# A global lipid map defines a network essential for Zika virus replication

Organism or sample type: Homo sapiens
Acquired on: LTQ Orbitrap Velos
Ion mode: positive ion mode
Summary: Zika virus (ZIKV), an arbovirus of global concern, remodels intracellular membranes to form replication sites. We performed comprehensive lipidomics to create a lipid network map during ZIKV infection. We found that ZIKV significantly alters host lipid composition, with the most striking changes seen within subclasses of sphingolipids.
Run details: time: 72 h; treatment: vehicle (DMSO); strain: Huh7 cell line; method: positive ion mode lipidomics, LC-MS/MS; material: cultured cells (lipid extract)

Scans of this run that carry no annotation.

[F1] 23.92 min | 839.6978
184.0371:11 778.9465:12 779.7500:100 780.6777:33

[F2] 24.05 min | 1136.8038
498.1383:9 522.2546:14 631.7995:24 632.7400:30 645.7232:9 649.8766:7 650.8195:15 812.3466:20 826.1104:21 827.2705:9 880.8279:21 952.1246:8 974.7920:11 1055.8883:24 1061.0728:22 1111.5883:7 1119.0223:100 1119.9541:19

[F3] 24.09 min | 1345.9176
522.2562:45 549.9626:31 550.7609:31 551.4703:30 689.4320:49 795.5369:45 796.5538:100 822.6911:14 917.5027:54 1281.2231:25 1285.9592:79 1287.8214:40 1297.4818:63 1303.1147:52 1304.0823:55 1316.9059:19 1328.2969:99 1329.1299:40

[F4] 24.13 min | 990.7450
349.3307:10 600.0390:37 640.6234:18 666.8923:20 789.8001:24 796.0310:10 809.8752:20 901.1883:26 908.8903:54 942.6521:20 945.8041:8 948.8672:26 955.7695:13 971.8607:62 972.8055:100 973.9225:85 982.0527:34

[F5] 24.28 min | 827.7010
184.0629:100 686.7924:8 767.7110:17 768.7191:5 809.7412:19

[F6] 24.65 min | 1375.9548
783.5305:23 797.3738:9 1323.5125:33 1327.1793:24 1330.2505:13 1334.2249:23 1345.8168:16 1358.1575:100

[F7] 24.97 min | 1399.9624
549.5846:35 550.5613:32 551.6632:18 575.7109:24 576.6338:34 577.7401:32 578.7098:14 821.5537:20 822.6687:41 823.6166:62 824.6744:90 825.6235:53 849.6884:45 850.6929:100 851.5967:82 852.6633:37 853.6063:19 878.7429:16

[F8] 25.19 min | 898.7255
184.0271:100 634.6432:5

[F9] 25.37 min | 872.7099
184.0354:100 687.7975:6

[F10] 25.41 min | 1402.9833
551.6940:33 578.5735:58 580.7526:16 793.6798:13 825.6986:54 826.6204:31 827.7946:22 843.5157:23 851.7279:14 852.7471:15 853.9037:100 854.5627:19 866.2715:21 1304.4154:13 1340.2878:21 1373.4940:15 1386.9520:25 1388.9531:14

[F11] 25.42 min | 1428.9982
575.5974:23 576.6190:15 577.6528:18 578.7472:21 579.8617:30 823.7629:14 826.7261:15 838.6659:18 849.6342:17 850.7996:39 851.6522:45 852.7013:87 853.6398:100 854.7024:79 855.6826:44 1298.0848:21 1411.7169:38 1412.3645:26

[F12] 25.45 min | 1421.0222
550.7172:27 576.4488:18 826.5314:19 827.7286:41 828.7640:27 843.6135:25 844.6189:25 846.5266:48 853.7253:19 854.7026:21 856.6466:29 871.7035:70 872.5737:57 873.6643:63 1163.8890:16 1361.2218:21 1403.1361:23 1421.0138:100

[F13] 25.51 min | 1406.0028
778.7782:19 813.6787:78 829.6737:69 831.8292:41 843.4851:20 852.7714:65 853.9221:100 855.5156:66 857.6805:70 861.7471:54 871.3538:66 872.7532:73 1237.9420:26 1377.3010:52 1387.1283:22

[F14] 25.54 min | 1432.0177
575.6963:100 806.4192:35 811.4709:23 827.4860:16 828.8074:44 837.5231:80 839.6266:82 852.7998:16 855.8030:96 856.9962:32 857.7937:46 871.5454:29 880.5778:29 883.7771:31 1180.0959:77 1372.1539:32 1377.0779:41 1413.8446:89

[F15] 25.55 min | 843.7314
184.0222:100 587.6512:5 658.7903:6 825.7902:30

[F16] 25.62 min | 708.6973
191.1896:5 281.1860:5 411.4684:7 451.3065:8 455.7036:4 606.6710:7 632.7072:100 649.3456:8 650.7121:91 651.3630:16 654.6750:8 663.4883:37 672.8649:10 673.8612:26 690.6063:50 691.6196:57 700.0054:15

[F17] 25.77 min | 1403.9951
553.8394:21 577.7543:29 578.6732:18 579.7185:16 709.6110:16 803.7944:47 824.9131:23 825.6467:18 827.6610:39 843.4850:16 852.7856:17 853.6571:47 857.6110:31 1148.0483:17 1151.7408:25 1279.0013:16 1350.5513:21 1386.3896:100

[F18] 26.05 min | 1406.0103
576.7664:27 829.7754:36 831.7560:27 837.7059:22 851.9415:41 853.6316:100 854.6724:38 883.0115:22 1149.7639:38 1274.0654:28 1323.5339:22 1333.4669:24 1346.2585:50 1347.3811:19 1363.0413:23 1388.1470:42 1389.4984:44 1394.9221:49

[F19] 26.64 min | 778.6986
479.4820:9 481.5052:10 493.5212:25 505.4993:7 507.5211:100 509.5317:7 519.5107:17 521.5286:35 533.5374:18 535.5278:42 547.5500:15 561.5554:14 563.6821:5 575.5999:4 743.6431:24 760.9263:5 761.7163:21

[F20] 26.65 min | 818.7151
494.5246:14 519.5564:21 520.5504:34 521.5395:37 522.5365:36 523.5394:20 545.5635:26 546.5608:66 547.5677:84 548.5801:100 549.5596:67 573.5865:18 574.5917:37 575.6182:34 576.5866:21 577.6183:14 800.8436:33 801.7902:58

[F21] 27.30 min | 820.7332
521.5469:60 522.5493:8 523.5615:13 524.5665:7 535.5773:12 546.6209:9 547.5783:28 548.5792:27 549.5880:100 550.5638:65 551.5557:41 561.5232:6 575.5829:38 576.5815:7 577.6107:12 603.6103:7 802.7611:8 803.8200:23

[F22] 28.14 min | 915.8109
561.6722:9 576.7804:13 578.6797:6 588.7632:9 589.6031:18 593.6974:7 601.6497:10 602.9129:10 604.7718:10 615.6098:35 616.7797:29 618.5518:25 630.8289:10 643.6483:9 644.9042:14 880.9153:13 897.9056:13 898.8986:100

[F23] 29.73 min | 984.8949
575.6293:22 601.5920:17 603.6171:25 631.7150:6 657.6547:8 659.7524:7 685.6965:100 687.7800:22 711.7952:6 713.8052:30 949.9785:10 967.9493:81 984.8888:86

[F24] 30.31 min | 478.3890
261.2760:4 315.2559:4 344.3567:6 349.2948:4 390.3620:4 391.3497:100 418.2367:26 420.2899:29 433.5172:11 442.8202:4 447.4630:11 460.5613:25 461.5099:21

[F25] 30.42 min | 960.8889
549.6175:12 577.5710:21 661.6736:24 687.7274:24 689.7415:7 925.8456:18 943.8462:100 944.5411:5

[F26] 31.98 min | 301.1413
106.0647:1 214.8833:1 254.1597:1 284.2964:1 301.1458:100

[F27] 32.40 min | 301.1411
103.9694:100 202.1968:94

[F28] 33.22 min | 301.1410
93.9979:50 106.0866:58 230.2717:52 246.0834:64 284.2942:100

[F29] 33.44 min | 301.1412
245.0781:1 284.2956:2 301.1454:100

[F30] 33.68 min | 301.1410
227.2263:1 284.2950:1 301.1452:100

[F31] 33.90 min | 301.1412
106.0863:1 245.0747:1 283.7016:1 284.2952:1 301.1453:100
